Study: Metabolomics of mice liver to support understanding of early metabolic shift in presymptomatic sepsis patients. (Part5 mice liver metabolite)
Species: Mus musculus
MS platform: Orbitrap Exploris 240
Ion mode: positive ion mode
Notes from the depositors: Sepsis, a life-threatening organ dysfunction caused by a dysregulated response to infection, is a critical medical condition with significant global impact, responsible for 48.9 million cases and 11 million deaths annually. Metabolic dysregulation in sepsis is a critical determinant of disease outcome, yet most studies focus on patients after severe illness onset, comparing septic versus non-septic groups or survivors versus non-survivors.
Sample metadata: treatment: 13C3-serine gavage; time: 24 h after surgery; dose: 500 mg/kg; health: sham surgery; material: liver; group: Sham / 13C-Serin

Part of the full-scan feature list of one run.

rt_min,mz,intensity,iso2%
4.70,377.203,1.6e5,-
4.70,265.085,1.2e5,-
4.70,325.148,1.0e5,-
4.71,307.025,1.2e6,-
4.71,260.197,6.1e5,-
4.71,309.023,5.9e5,-
4.71,202.004,2.2e5,-
4.71,79.042,2.0e5,-
4.71,222.980,1.8e5,-
4.71,145.037,1.6e5,-
4.71,204.002,1.2e5,-
4.73,215.139,1.1e6,-
4.73,368.910,1.3e5,-
4.73,145.049,1.1e5,-
4.73,279.137,1.1e5,-
4.74,251.106,3.0e5,-
4.75,294.181,1.0e6,-
4.75,86.096,2.9e5,-
4.75,252.123,1.4e5,-
4.77,219.712,1.1e6,-
4.77,267.134,2.0e5,-
4.77,348.070,1.9e5,-
4.77,443.801,1.6e5,-
4.77,342.131,1.1e5,-
4.77,296.203,9.1e4,-
4.77,85.028,8.7e4,-
4.78,300.084,9.6e5,-
4.78,211.033,7.1e5,-
4.78,286.187,3.0e5,-
4.78,202.107,2.8e5,-
4.78,166.072,2.3e5,-
4.78,159.065,2.0e5,-
4.78,376.102,1.7e5,-
4.78,377.197,1.7e5,-
4.78,206.077,1.2e5,-
4.78,139.050,9.2e4,-
4.78,219.136,8.7e4,-
4.79,303.145,7.8e5,-
4.79,233.113,4.9e5,-
4.79,112.051,2.6e5,-
4.79,217.068,1.1e5,-
4.81,126.066,7.2e5,-
4.81,72.044,3.2e5,-
4.81,114.055,2.4e5,-
4.81,97.028,2.0e5,-
4.81,290.135,1.9e5,-
4.81,177.076,1.1e5,-
4.82,229.155,5.0e5,-
4.82,236.128,3.3e5,-
4.82,227.032,2.6e5,-
4.82,408.711,2.5e5,-
4.82,302.182,1.6e5,-
4.82,144.066,1.6e5,-
4.82,227.066,1.0e5,-
4.83,245.161,3.4e5,-
4.84,156.138,2.0e5,-
4.84,159.013,1.1e5,-
4.85,238.093,5.1e5,-
4.85,215.103,3.7e5,-
4.85,311.124,1.9e5,-
4.85,260.075,1.7e5,-
4.85,416.262,1.6e5,-
4.85,260.149,1.1e5,-
4.86,252.159,9.2e5,-
4.86,407.251,2.2e5,-
4.86,222.656,1.6e5,-
4.88,205.118,6.4e5,-
4.88,345.213,1.5e5,-
4.88,212.206,1.1e5,-
4.88,347.193,9.0e4,-
4.89,118.086,9.7e5,-
4.89,378.081,1.9e5,-
4.89,172.133,1.8e5,-
4.90,254.038,1.1e6,-
4.90,287.039,7.1e5,-
4.90,249.083,2.0e5,-
4.90,196.097,1.0e5,-
4.91,164.057,8.6e5,-
4.91,132.958,8.0e5,-
4.91,359.240,2.1e5,-
4.91,186.039,1.7e5,-
4.91,376.172,9.7e4,-
4.92,251.064,3.6e5,-
4.92,165.041,3.3e5,-
4.92,113.035,2.0e5,-
4.92,117.055,1.4e5,-
4.92,321.112,1.2e5,-
4.94,154.050,8.1e5,-
4.94,260.197,8.0e5,-
4.94,175.048,5.2e5,-
4.94,253.118,4.7e5,-
4.94,238.144,2.9e5,-
4.94,166.050,2.3e5,-
4.94,168.066,2.2e5,-
4.95,89.964,3.0e5,-
4.95,432.220,2.8e5,-
4.95,356.745,1.6e5,-
4.95,262.165,1.1e5,-
4.95,174.055,9.9e4,-
4.95,359.265,9.7e4,-
4.96,320.170,7.4e5,-
4.96,112.051,1.1e5,-
4.96,367.198,9.1e4,-
4.97,176.092,3.3e5,-
4.97,292.133,1.9e5,-
4.97,231.134,1.9e5,-
4.97,482.236,1.5e5,-
4.97,178.123,1.2e5,-
4.97,114.066,8.9e4,-
4.98,445.241,5.6e5,-
4.98,478.108,5.6e5,-
4.98,385.129,5.5e5,-
4.98,74.060,2.5e5,-
4.98,667.358,1.9e5,-
4.98,345.224,1.7e5,-
4.98,410.167,1.1e5,-
4.98,136.076,9.7e4,-
5.00,86.096,1.2e6,-
5.00,239.103,5.9e5,-
5.00,244.129,2.2e5,-
5.00,225.121,1.1e5,-
5.01,132.958,9.0e5,-
5.01,161.032,5.4e5,-
5.01,140.034,4.5e5,-
5.01,122.024,1.9e5,-
5.01,246.206,1.4e5,-
5.01,322.107,1.4e5,-
5.02,431.141,8.8e5,-
5.02,268.104,3.4e5,-
5.03,379.753,1.2e6,-
5.03,253.505,2.2e5,-
5.03,436.272,1.2e5,-
5.03,257.113,1.0e5,-
5.03,359.265,9.5e4,-
5.04,529.225,1.2e6,-
5.04,515.192,4.9e5,-
5.04,599.090,4.1e5,55
5.04,471.220,3.8e5,-
5.04,444.229,3.0e5,-
5.04,446.272,2.6e5,-
5.04,359.240,2.5e5,-
5.04,387.271,2.4e5,-
5.04,187.108,1.4e5,-
5.05,153.066,5.9e5,-
5.05,369.013,5.1e5,-
5.05,637.093,3.1e5,-
5.05,313.126,3.0e5,-
5.05,129.055,1.5e5,-
5.05,457.154,1.3e5,-
5.05,578.255,1.1e5,-
5.05,409.219,1.0e5,-
5.05,388.255,8.8e4,-
5.06,217.118,3.1e5,-
5.06,417.246,3.0e5,-
5.06,375.235,2.2e5,-
5.06,412.249,2.1e5,-
5.06,442.769,1.7e5,-
5.06,159.028,8.7e4,-
5.07,288.144,6.1e5,-
5.07,201.123,3.1e5,-
5.07,274.176,2.5e5,-
5.07,542.957,1.3e5,-
5.09,223.118,9.8e5,-
5.09,80.049,7.2e5,-
5.09,314.091,5.7e5,-
5.09,307.122,3.5e5,-
5.09,345.224,2.0e5,-
5.09,627.175,1.9e5,-
5.09,315.095,1.8e5,-
5.09,348.037,1.0e5,-
5.10,222.079,9.0e5,-
5.10,269.113,2.7e5,-
5.10,205.053,2.7e5,-
5.10,145.050,9.8e4,-
5.10,240.144,9.6e4,-
5.10,278.160,9.3e4,-
5.11,118.086,9.5e5,-
5.11,411.235,8.3e5,-
5.11,306.081,7.3e5,-
5.11,199.180,2.4e5,-
5.11,322.055,1.7e5,-
5.11,326.182,1.2e5,-
5.11,246.206,9.2e4,-
5.12,189.123,9.0e5,-
5.12,331.198,2.5e5,-
5.12,332.182,1.9e5,-
5.12,331.234,1.7e5,-
5.12,302.135,1.4e5,-
5.12,490.599,9.6e4,-
5.12,342.127,8.8e4,-
5.13,86.096,9.7e5,-
5.13,401.214,4.1e5,-
5.13,348.070,2.4e5,-
5.13,347.229,2.4e5,-
5.13,430.230,2.0e5,-
5.13,508.288,1.5e5,-
5.14,332.170,7.6e5,-
5.14,89.060,7.0e5,-
5.14,246.145,4.1e5,-
5.14,280.129,4.1e5,-
